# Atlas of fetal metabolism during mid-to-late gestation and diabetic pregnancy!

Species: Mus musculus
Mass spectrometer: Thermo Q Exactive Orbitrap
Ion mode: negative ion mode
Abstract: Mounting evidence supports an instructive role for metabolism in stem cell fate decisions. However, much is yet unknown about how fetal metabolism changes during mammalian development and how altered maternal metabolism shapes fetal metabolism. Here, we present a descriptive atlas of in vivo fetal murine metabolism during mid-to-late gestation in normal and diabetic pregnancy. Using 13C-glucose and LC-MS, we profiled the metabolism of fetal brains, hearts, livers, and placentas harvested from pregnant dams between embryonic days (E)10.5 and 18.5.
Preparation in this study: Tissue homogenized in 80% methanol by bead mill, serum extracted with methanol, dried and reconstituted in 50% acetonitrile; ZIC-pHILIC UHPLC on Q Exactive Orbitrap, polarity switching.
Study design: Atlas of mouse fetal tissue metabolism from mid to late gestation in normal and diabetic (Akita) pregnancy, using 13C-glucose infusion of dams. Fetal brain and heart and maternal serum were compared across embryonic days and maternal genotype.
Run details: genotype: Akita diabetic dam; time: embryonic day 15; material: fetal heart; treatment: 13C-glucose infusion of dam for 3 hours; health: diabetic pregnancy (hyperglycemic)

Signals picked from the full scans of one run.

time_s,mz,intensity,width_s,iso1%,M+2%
356,134.972,3.6e4,22,-,-
356,251.101,3.3e4,13,-,-
356,184.952,2.8e4,96,-,-
356,194.939,2.7e4,22,-,-
356,455.097,2.5e4,19,-,-
356,260.013,2.4e4,16,-,-
356,303.099,2.3e4,13,-,-
356,210.043,2.2e4,23,-,-
356,220.936,2.0e4,32,-,-
356,171.040,1.8e4,48,-,-
356,410.042,1.7e4,13,-,-
356,308.057,1.7e4,22,-,-
356,312.011,1.5e4,19,-,-
356,113.060,1.5e4,135,-,-
356,112.039,1.4e4,64,-,-
356,242.176,1.3e4,35,-,-
359,149.044,2.0e5,26,-,-
359,105.018,2.0e5,26,-,-
359,187.108,1.3e5,26,-,-
359,184.967,6.2e4,148,-,-
359,232.924,5.3e4,26,-,-
359,276.931,5.0e4,35,-,-
359,288.021,4.9e4,19,-,-
359,235.953,4.7e4,23,-,-
359,336.898,4.5e4,26,-,-
359,180.059,4.3e4,29,-,-
359,391.571,3.5e4,23,-,-
359,174.954,3.4e4,29,-,-
359,189.003,2.8e4,19,-,-
359,342.043,2.7e4,16,-,-
359,325.143,2.7e4,35,-,-
359,302.135,2.7e4,26,-,-
359,406.902,2.7e4,26,-,-
359,115.052,2.0e4,16,-,-
359,172.046,1.8e4,16,-,-
359,252.018,1.7e4,16,-,-
359,209.090,1.7e4,19,-,-
359,257.924,1.6e4,29,-,-
359,256.049,1.2e4,16,-,-
363,282.084,1.5e5,26,13,-
363,420.144,1.1e5,29,16,-
363,300.039,8.6e4,45,-,-
363,413.136,7.4e4,16,-,-
363,175.072,7.2e4,29,-,-
363,242.041,6.9e4,16,-,-
363,171.077,5.3e4,35,-,-
363,259.130,5.1e4,67,-,-
363,173.957,4.7e4,29,-,-
363,206.066,4.5e4,22,-,-
363,289.140,4.2e4,26,-,-
363,343.063,4.1e4,29,-,-
363,114.042,4.1e4,19,-,-
363,333.012,3.5e4,19,-,-
363,114.059,3.5e4,22,-,-
363,215.092,3.4e4,39,-,-
363,240.995,2.6e4,22,-,-
363,194.905,2.5e4,22,-,-
363,341.219,2.5e4,19,-,-
363,411.091,2.1e4,32,-,-
363,266.124,1.9e4,16,-,-
363,114.061,1.7e4,13,-,-
363,215.103,1.7e4,13,-,-
363,136.990,1.6e4,23,-,-
363,226.038,1.6e4,13,-,-
363,185.027,1.3e4,22,-,-
363,148.032,1.3e4,38,-,-
366,354.031,1.9e5,16,-,-
366,383.122,1.8e5,13,-,-
366,212.023,7.8e4,19,-,-
366,254.033,4.9e4,22,-,-
366,222.043,4.8e4,20,-,-
366,177.040,3.8e4,32,-,-
366,162.040,3.8e4,36,-,-
366,114.051,3.8e4,26,-,-
366,225.055,3.6e4,32,-,-
366,305.011,3.2e4,16,-,-
366,218.022,3.1e4,19,-,-
366,196.028,2.6e4,22,-,-
366,246.109,2.1e4,19,-,-
366,236.024,2.0e4,16,-,-
366,310.129,1.7e4,52,-,-
366,217.119,1.5e4,13,-,-
366,154.025,1.2e4,20,-,-
369,131.045,1.6e5,20,-,-
369,88.039,1.3e5,26,-,-
369,120.065,1.0e5,26,-,-
369,128.009,9.7e4,26,-,-
369,167.996,6.5e4,19,-,-
369,205.082,4.7e4,26,-,-
369,132.065,4.3e4,32,-,-
369,552.259,4.3e4,19,-,-
369,332.135,2.8e4,16,-,-
369,255.035,2.7e4,19,-,-
369,326.062,2.6e4,16,-,-
369,166.017,2.6e4,29,-,-
369,244.119,2.4e4,61,-,-
369,242.114,2.3e4,20,-,-
369,264.109,2.2e4,32,-,-
369,127.998,2.1e4,23,-,-
369,170.081,2.0e4,125,-,-
369,272.061,1.7e4,13,-,-
369,163.039,1.7e4,13,-,-
369,114.038,1.5e4,22,-,-
369,263.077,1.4e4,23,-,-
372,363.153,9.9e4,22,-,-
372,229.048,8.9e4,22,-,-
372,339.192,7.9e4,22,-,-
372,182.938,7.8e4,26,-,-
372,118.050,5.9e4,39,-,-
372,159.076,4.9e4,22,-,-
372,524.258,4.1e4,19,-,-
372,144.065,3.9e4,29,-,-
372,361.174,3.3e4,22,-,-
372,304.080,3.3e4,16,-,-
372,174.076,3.2e4,39,-,-
372,141.066,2.4e4,19,-,-
372,155.020,2.2e4,23,-,-
372,216.087,1.7e4,42,-,-
372,258.182,1.5e4,45,-,-
372,386.181,1.4e4,45,-,-
372,169.086,1.2e4,26,-,-
376,132.029,1.4e5,32,-,-
376,502.276,8.8e4,19,29,-
376,295.084,6.8e4,19,-,-
376,145.061,5.3e4,26,-,-
376,348.086,4.3e4,23,-,-
376,201.087,4.1e4,26,-,-
376,500.297,3.7e4,16,-,-
376,154.061,3.5e4,39,-,-
376,264.090,3.4e4,13,-,-
376,199.108,3.2e4,23,-,-
376,241.094,3.0e4,19,-,-
376,663.381,2.4e4,13,-,-
376,139.036,2.3e4,23,-,-
376,369.098,2.2e4,13,-,-
376,205.071,2.0e4,16,-,-
376,356.119,1.8e4,13,-,-
376,182.999,1.8e4,32,-,-
376,86.023,1.8e4,64,-,-
376,160.024,1.6e4,58,-,-
376,138.986,1.5e4,42,-,-
376,277.086,1.5e4,13,-,-
376,94.976,1.5e4,112,-,-
379,141.016,2.1e5,29,-,-
379,99.044,1.9e5,26,-,-
379,138.039,1.9e5,23,-,-
379,73.028,1.8e5,26,-,-
379,327.159,1.6e5,29,13,-
379,203.103,1.3e5,23,-,-
379,185.006,1.3e5,29,-,-
379,225.037,1.2e5,23,-,-
379,383.203,1.1e5,19,16,-
379,160.097,1.1e5,26,-,-
379,544.308,9.7e4,19,30,-
379,83.013,7.9e4,23,-,-
379,542.328,7.5e4,19,-,-
379,381.224,7.4e4,23,-,-
379,137.035,7.3e4,23,-,-
379,167.012,6.1e4,26,-,-
379,144.974,6.1e4,71,-,-
379,178.108,5.6e4,23,-,-
379,204.087,5.3e4,26,-,-
379,206.102,4.8e4,19,-,-
379,184.988,3.2e4,83,-,-
379,365.192,3.1e4,19,-,-
379,174.991,3.0e4,26,-,-
379,339.110,2.9e4,16,-,-
379,344.132,2.9e4,19,-,-
379,97.026,2.8e4,23,-,-
379,260.150,2.8e4,16,-,-
379,114.018,2.6e4,35,-,-
379,465.206,2.2e4,19,-,-
379,200.980,1.9e4,19,-,-
379,160.948,1.9e4,125,-,-
379,155.993,1.8e4,23,-,-
379,283.068,1.8e4,13,-,-
379,312.112,1.7e4,16,-,-
379,259.013,1.6e4,13,-,-
379,94.982,1.5e4,36,-,-
379,148.060,1.2e4,29,-,-
379,294.179,1.2e4,32,-,-
382,344.101,1.6e5,16,-,-
382,349.161,1.6e5,16,-,-
382,360.130,9.7e4,16,18,-
382,290.088,7.0e4,23,-,-
382,290.068,5.3e4,36,-,-
382,224.999,4.3e4,32,-,-
382,304.101,3.6e4,29,-,-
382,236.077,3.2e4,19,-,-
382,282.034,3.0e4,16,-,-
382,256.086,2.5e4,26,-,-
382,294.119,2.4e4,16,-,-
382,159.040,2.3e4,13,-,-
382,101.012,2.2e4,19,-,-
382,265.030,2.2e4,16,-,-
382,347.058,2.2e4,13,-,-
382,203.092,1.9e4,26,-,-
382,488.264,1.9e4,16,-,-
382,258.075,1.9e4,23,-,-
382,155.107,1.1e4,13,-,-
385,367.104,1.7e5,16,18,-
385,135.011,1.3e5,23,-,-
385,283.030,1.2e5,19,-,-
385,182.935,9.6e4,23,-,-
385,182.988,8.3e4,19,-,-
385,245.114,7.0e4,45,-,-
385,342.119,5.2e4,23,-,-
385,417.188,4.6e4,16,-,-
385,366.108,4.3e4,13,-,-
385,183.028,4.2e4,96,-,-
385,224.056,4.0e4,19,-,-
385,134.986,3.5e4,23,-,-
385,211.039,3.1e4,26,-,-
385,184.932,3.1e4,95,-,-
385,340.161,2.9e4,16,-,-
385,94.991,2.7e4,146,-,-
385,334.198,2.0e4,13,-,-
385,252.066,2.0e4,23,-,-
385,232.093,1.7e4,26,-,-
385,246.981,1.7e4,20,-,-
385,319.106,1.6e4,13,-,-
385,143.011,1.4e4,122,-,-
389,111.019,1.9e5,26,-,-
389,343.088,1.8e5,16,-,-
389,362.102,1.7e5,19,16,-
389,133.013,1.6e5,32,-,-
389,383.114,6.8e4,19,-,-
389,361.007,6.7e4,23,-,-
389,190.014,6.1e4,23,-,-
389,242.051,4.1e4,23,-,-
389,193.035,3.6e4,26,-,-
389,163.001,3.0e4,16,-,-
389,195.074,2.4e4,19,-,-
389,184.953,2.2e4,48,-,-
389,185.075,2.2e4,16,-,-
389,360.011,2.0e4,13,-,-
389,420.026,1.4e4,26,-,-
392,102.055,2.1e5,29,-,-
392,135.050,5.2e4,36,-,-
392,321.113,5.1e4,23,-,-
392,135.014,4.2e4,29,-,-
392,135.018,3.0e4,35,-,-
392,329.099,2.9e4,16,-,-
392,152.995,2.7e4,20,-,-
392,358.127,2.4e4,17,-,-
392,318.103,2.4e4,16,-,-
392,390.143,2.2e4,13,-,-
392,374.112,1.4e4,13,-,-
392,91.030,1.4e4,23,-,-
395,308.995,1.7e5,16,-,-
395,322.082,1.2e5,20,-,-
395,293.049,1.1e5,16,-,-
395,157.011,9.9e4,16,-,-
395,331.053,8.2e4,16,-,-
395,153.016,5.9e4,20,-,-
395,296.135,5.8e4,23,-,-
395,336.989,3.4e4,20,-,-
395,406.148,3.2e4,16,-,-
395,156.942,2.9e4,26,-,-
395,219.003,2.9e4,13,-,-
395,219.011,2.8e4,13,-,-
395,78.957,2.2e4,13,-,-
395,372.114,2.0e4,16,-,-
395,290.029,1.7e4,13,-,-
395,328.925,1.5e4,17,-,-
398,271.067,1.5e5,20,-,-
398,239.003,1.2e5,42,-,-
398,334.991,1.1e5,23,-,-
398,267.025,1.1e5,16,-,-
398,211.001,9.9e4,20,-,-
398,346.117,8.7e4,20,23,23
398,316.980,8.0e4,20,-,-
398,203.053,7.6e4,13,-,-
398,278.056,7.4e4,20,-,-
398,135.070,7.1e4,32,-,-
398,335.049,5.7e4,13,-,-
398,413.071,5.0e4,13,-,-
398,299.062,4.3e4,16,-,-
398,238.007,3.4e4,42,-,-
398,408.110,3.1e4,16,-,-
398,135.037,3.1e4,36,-,-
398,307.048,3.0e4,13,-,-
398,333.995,2.6e4,35,-,-
398,134.960,1.8e4,103,-,-
398,315.984,1.5e4,13,-,-
402,324.098,1.3e5,19,-,-
402,196.074,8.6e4,16,-,-
402,456.131,6.0e4,23,-,-
402,134.988,5.8e4,35,-,-
402,224.012,5.6e4,13,-,-
402,135.007,4.8e4,42,-,-
402,292.067,4.4e4,19,-,-
402,142.916,3.8e4,20,-,-
402,140.918,3.7e4,20,-,-
402,331.115,3.6e4,16,-,-
402,309.063,2.5e4,13,-,-
402,513.075,2.2e4,13,-,-
402,110.974,1.9e4,16,-,-
405,192.988,1.4e5,16,-,-
405,80.915,1.3e5,29,-,-
405,78.918,1.2e5,26,-,-
405,187.091,1.2e5,26,-,-
405,226.038,6.8e4,23,-,-
405,406.128,6.0e4,38,-,-
405,252.884,5.2e4,13,-,-
405,194.985,4.8e4,13,-,-
405,359.048,4.3e4,16,-,-
405,254.882,4.2e4,16,-,-
405,214.955,3.9e4,13,-,-
405,333.068,3.8e4,13,-,-
405,135.039,3.1e4,35,-,-
405,254.980,2.6e4,13,-,-
405,377.095,2.6e4,16,-,-
405,250.947,2.1e4,23,-,-
408,303.002,2.2e5,22,-,-
408,260.998,2.0e5,19,-,-
408,373.098,1.9e5,26,-,-
408,262.996,1.8e5,19,-,-
408,210.931,1.6e5,29,-,-
408,330.918,9.1e4,16,-,-
408,160.841,8.9e4,19,-,-
408,162.838,8.7e4,19,-,-
408,411.082,8.3e4,19,-,-
408,455.116,7.7e4,26,-,-
408,282.119,7.4e4,42,-,-
408,170.832,7.0e4,26,-,-
408,355.105,6.6e4,16,-,-
408,371.136,6.4e4,22,-,-
408,305.045,6.3e4,26,-,-
408,286.912,6.0e4,22,-,-
408,360.960,5.5e4,16,-,-
408,284.049,3.9e4,16,-,-
408,227.103,3.8e4,96,-,-
408,127.025,3.7e4,16,-,-
408,363.022,3.6e4,23,-,-
408,363.971,3.3e4,13,-,-
408,327.056,3.2e4,16,-,-
408,184.081,3.1e4,20,-,-
408,269.015,3.0e4,16,-,-
408,514.089,2.7e4,16,-,-
408,288.909,2.5e4,16,-,-
408,292.004,2.4e4,13,-,-
411,313.040,2.2e5,19,-,-
411,375.114,2.2e5,35,17,-
411,320.092,1.9e5,19,-,-
411,285.045,1.4e5,16,-,-
411,196.064,1.3e5,22,-,-
411,304.016,1.3e5,22,-,-
411,304.999,1.1e5,19,-,-
411,306.012,9.9e4,22,-,-
411,225.065,9.1e4,19,-,-
411,152.882,8.6e4,16,-,-
411,352.093,7.9e4,26,-,-
411,150.885,7.8e4,16,-,-
411,349.016,7.6e4,16,-,-
411,96.979,6.7e4,22,-,-
411,312.908,6.0e4,16,-,-
411,220.057,6.0e4,19,-,-
411,312.044,5.6e4,16,-,-
411,362.957,5.5e4,19,-,-
411,381.084,5.4e4,19,-,-
411,96.971,5.3e4,16,-,-
411,168.835,5.0e4,26,-,-
411,274.177,4.4e4,19,-,-
411,132.867,4.3e4,44,-,-
411,209.933,4.1e4,26,-,-
411,332.017,3.9e4,13,-,-
411,172.829,3.8e4,19,-,-
411,108.901,3.7e4,19,-,-
411,130.956,3.5e4,13,-,-
411,226.996,3.5e4,22,-,-
411,360.030,3.4e4,16,-,-
411,361.974,3.4e4,13,-,-
411,110.898,3.3e4,13,-,-
411,220.937,3.1e4,19,-,-
411,365.001,2.9e4,23,-,-
411,164.835,2.8e4,13,-,-
411,100.021,2.6e4,280,-,-
411,74.961,2.6e4,19,-,-
411,650.138,2.5e4,13,-,-
411,308.009,2.0e4,13,-,-
415,460.167,1.6e5,16,-,-
415,253.103,1.6e5,19,-,-
415,338.062,1.1e5,19,-,-
415,398.134,7.4e4,19,-,-
415,308.051,7.1e4,16,-,-
415,96.958,6.7e4,19,-,-
415,328.062,6.4e4,16,-,-
415,292.090,6.0e4,16,-,-
415,298.023,6.0e4,29,-,-
415,251.054,5.4e4,22,-,-
415,285.536,5.2e4,19,-,-
415,99.007,5.1e4,56,-,-
415,96.921,5.0e4,16,-,-
415,96.972,4.8e4,16,-,-
415,247.027,4.7e4,13,-,-
415,362.027,4.7e4,13,-,-
415,246.997,4.6e4,16,-,-
415,409.078,4.5e4,16,-,-
415,289.079,4.4e4,16,-,-
